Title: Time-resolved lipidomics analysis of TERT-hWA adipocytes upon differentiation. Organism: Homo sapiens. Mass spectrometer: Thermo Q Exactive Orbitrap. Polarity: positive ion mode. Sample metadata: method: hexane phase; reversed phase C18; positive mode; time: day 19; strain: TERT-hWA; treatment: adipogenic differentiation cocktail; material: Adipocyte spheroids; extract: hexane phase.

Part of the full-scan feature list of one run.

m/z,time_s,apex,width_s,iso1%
1146.328,717,1.3e5,11,102
751.552,717,1.0e5,11,-
406.329,717,3.7e4,109,-
286.201,717,3.6e4,75,-
400.233,717,3.5e4,43,-
549.487,720,1.7e5,13,-
657.467,720,1.2e5,13,-
311.257,720,1.1e5,24,-
567.499,720,6.2e4,11,-
474.489,720,6.0e4,19,-
434.781,720,4.0e4,80,-
468.891,720,3.4e4,58,-
717.387,722,2.2e5,13,45
416.374,722,1.8e5,437,-
558.510,722,1.7e5,13,-
313.274,722,1.5e5,16,-
408.230,722,9.6e4,391,-
633.488,722,7.4e4,11,-
505.364,722,7.4e4,319,-
284.186,722,3.8e4,107,-
368.265,722,3.6e4,61,-
906.826,722,3.5e4,32,-
360.311,722,3.4e4,37,-
326.342,722,3.3e4,90,-
408.311,722,3.0e4,43,-
373.139,725,3.8e4,35,-
278.269,725,3.1e4,21,-
636.557,728,7.0e4,21,-
288.217,728,4.8e4,174,-
422.290,728,3.2e4,19,-
392.374,728,2.8e4,24,-
641.512,730,7.7e4,21,41
334.222,733,3.8e4,19,-
352.103,733,3.6e4,112,-
295.152,733,2.9e4,21,-
562.819,733,2.7e4,19,-
269.074,736,5.5e4,120,-
560.424,736,3.0e4,50,-
255.059,738,2.5e5,126,-
271.115,738,5.6e4,120,-
574.541,738,4.8e4,13,-
497.831,738,2.9e4,19,-
570.437,741,5.8e4,11,-
305.252,741,3.8e4,99,-
400.903,741,3.7e4,109,-
311.147,741,3.5e4,112,-
377.327,744,4.5e4,456,-
284.994,744,3.4e4,24,-
763.554,744,3.0e4,19,-
666.567,746,1.6e5,11,40
736.644,746,8.7e4,11,-
694.599,746,5.6e4,11,-
751.563,746,4.1e4,56,-
258.207,746,3.8e4,24,-
324.237,746,3.5e4,145,-
399.308,746,3.3e4,53,-
460.306,746,3.2e4,27,-
330.264,746,3.1e4,38,-
381.299,749,1.4e5,11,-
722.629,749,6.5e4,11,-
355.282,749,5.3e4,49,-
258.170,749,3.5e4,115,-
974.813,749,3.5e4,67,-
283.973,749,3.2e4,40,-
551.551,752,6.9e4,13,-
422.290,752,3.3e4,13,-
286.201,752,3.2e4,40,-
319.284,752,3.1e4,99,-
710.629,754,8.2e4,22,43
769.596,754,7.8e4,32,-
764.640,754,7.4e4,19,-
256.851,754,5.1e4,88,-
696.614,754,4.5e4,13,-
699.477,754,4.5e4,13,-
436.857,754,3.6e4,40,-
444.287,754,3.4e4,104,-
640.552,757,1.4e5,22,43
597.486,757,1.3e5,11,-
1021.768,757,7.8e4,22,54
353.268,757,7.7e4,19,-
429.261,757,4.1e4,120,-
384.347,757,3.8e4,153,-
529.462,760,1.9e5,16,36
759.554,760,1.3e5,19,46
717.564,760,8.4e4,19,45
448.291,760,4.6e4,126,-
668.583,760,4.4e4,19,-
683.522,762,1.3e5,30,45
766.656,762,1.1e5,22,60
712.609,762,7.9e4,22,47
408.918,762,5.2e4,442,-
582.863,762,3.1e4,43,-
678.567,765,1.7e5,40,47
770.543,765,1.2e5,16,-
706.598,765,6.0e4,30,-
698.593,765,5.0e4,11,-
803.637,765,4.9e4,14,-
740.765,765,4.1e4,83,-
294.191,765,3.2e4,54,-
621.449,768,1.3e5,14,-
